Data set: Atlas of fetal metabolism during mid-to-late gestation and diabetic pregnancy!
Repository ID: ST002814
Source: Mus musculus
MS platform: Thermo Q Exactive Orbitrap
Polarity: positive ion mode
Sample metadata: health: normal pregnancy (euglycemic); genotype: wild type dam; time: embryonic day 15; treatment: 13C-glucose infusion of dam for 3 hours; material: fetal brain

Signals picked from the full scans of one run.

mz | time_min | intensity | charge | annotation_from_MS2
216.0185 | 10.77 | 3.6e5 | - |
212.0902 | 10.82 | 2.7e5 | - |
189.1591 | 10.99 | 2.3e6 | 1 | C9H21N2O2+
483.9896 | 10.99 | 2.5e5 | 1 |
306.0917 | 11.05 | 3.2e5 | 1 |
191.1383 | 11.10 | 8.7e5 | 1 |
133.0967 | 11.22 | 3.8e6 | 1 |
116.0705 | 11.22 | 9.3e5 | 1 | C5H9NO2 [M+H]+
115.0865 | 11.22 | 3.4e5 | 1 |
189.1339 | 11.57 | 5.1e5 | 1 | Targinine, C7H16N4O2 [M+H]+
161.1278 | 11.74 | 4.2e6 | 1 | N-Methyllysine, C7H16N2O2 [M+H]+
169.0940 | 12.32 | 7.3e5 | - |
358.1987 | 12.38 | 1.8e6 | 1 |
293.2167 | 12.38 | 3.4e5 | 1 |
147.1315 | 12.38 | 2.6e5 | 1 |
147.1121 | 12.43 | 2.7e7 | 1 |
148.1154 | 12.43 | 1.8e6 | 1 |
130.0858 | 12.43 | 1.6e6 | 1 | C6H12NO2+
468.1801 | 12.49 | 5.0e6 | 1 |
789.2483 | 12.49 | 2.7e5 | 1 |
322.0752 | 12.54 | 1.5e7 | 1 | C11H16NO10+
344.0570 | 12.54 | 2.0e6 | 1 | C11H15NNaO10+
665.1252 | 12.54 | 1.2e6 | 1 |
304.0647 | 12.54 | 5.3e5 | 1 |
660.1698 | 12.54 | 4.7e5 | 1 |
425.1380 | 12.54 | 4.1e5 | 1 |
360.0308 | 12.54 | 4.1e5 | 1 |
339.1016 | 12.54 | 3.0e5 | 1 |
555.1441 | 12.60 | 4.1e5 | 1 |
246.1801 | 12.66 | 2.4e6 | 1 | C11H24N3O3+
175.1182 | 12.71 | 5.4e6 | - |
130.0859 | 12.77 | 4.3e5 | - |
175.1428 | 12.93 | 2.7e5 | - |
175.1182 | 12.99 | 3.2e7 | 1 | Arginine, C6H14N4O2 [M+H]+
176.1158 | 12.99 | 4.5e5 | 1 |
386.2048 | 12.99 | 3.3e5 | 1 |
118.0860 | 13.04 | 8.9e5 | - | C5H12NO2+
197.1001 | 13.04 | 4.2e5 | 1 | Arginine, C6H14N4O2 [M+Na]+
175.1108 | 13.04 | 2.3e5 | - |
189.1338 | 13.61 | 6.2e6 | 1 | Homoarginine, C7H16N4O2 [M+H]+
257.9315 | 13.89 | 2.8e5 | - |
234.0760 | 18.21 | 5.3e5 | - |
296.9165 | 18.32 | 3.7e5 | 1 |
274.9087 | 18.32 | 3.3e5 | 1 |
318.8983 | 18.32 | 2.7e5 | 1 |
128.9530 | 18.38 | 3.2e6 | 1 |
168.9452 | 18.38 | 1.6e6 | 1 |
234.9166 | 18.38 | 6.2e5 | 1 |
106.9714 | 18.38 | 2.3e5 | - |
184.9191 | 18.55 | 4.7e5 | - |
144.9268 | 18.61 | 2.0e6 | 1 |
94.9296 | 18.67 | 7.9e5 | - |
200.8930 | 18.67 | 4.2e5 | - |
78.9559 | 18.72 | 5.7e5 | - |
160.9006 | 18.83 | 3.7e6 | 1 |
94.9297 | 18.89 | 3.7e6 | - |
216.8668 | 18.89 | 6.3e5 | 1 |
298.8119 | 18.89 | 3.5e5 | - |
260.8563 | 18.89 | 3.5e5 | - |
360.8119 | 18.89 | 2.3e5 | 1 |
176.8745 | 18.95 | 8.2e6 | 1 |
250.0497 | 18.95 | 1.7e6 | 1 | C7H17KNO4S+
138.9188 | 18.95 | 9.7e5 | 1 |
276.8301 | 18.95 | 7.5e5 | 1 |
96.9277 | 18.95 | 5.8e5 | - |
338.8301 | 18.95 | 4.7e5 | 1 |
232.8406 | 18.95 | 4.3e5 | - |
376.7858 | 18.95 | 3.2e5 | 1 |
314.7856 | 18.95 | 2.9e5 | - |
238.8745 | 18.95 | 2.5e5 | - |
94.9297 | 19.01 | 3.7e6 | - |
144.9268 | 20.05 | 2.3e5 | - |
212.0940 | 22.83 | 9.9e6 | 1 | C7H18NO4S+
234.0759 | 22.83 | 6.0e5 | 1 |
276.1943 | 22.88 | 4.5e5 | 1 | C17H26NO2+
279.1576 | 22.88 | 2.8e5 | 1 |
228.1947 | 22.94 | 7.2e5 | 1 | C13H26NO2+
313.1416 | 22.94 | 6.2e5 | 1 |
237.1949 | 22.99 | 2.4e5 | 1 |
202.1792 | 23.16 | 5.5e5 | 1 |
274.2724 | 23.16 | 2.8e5 | 1 |
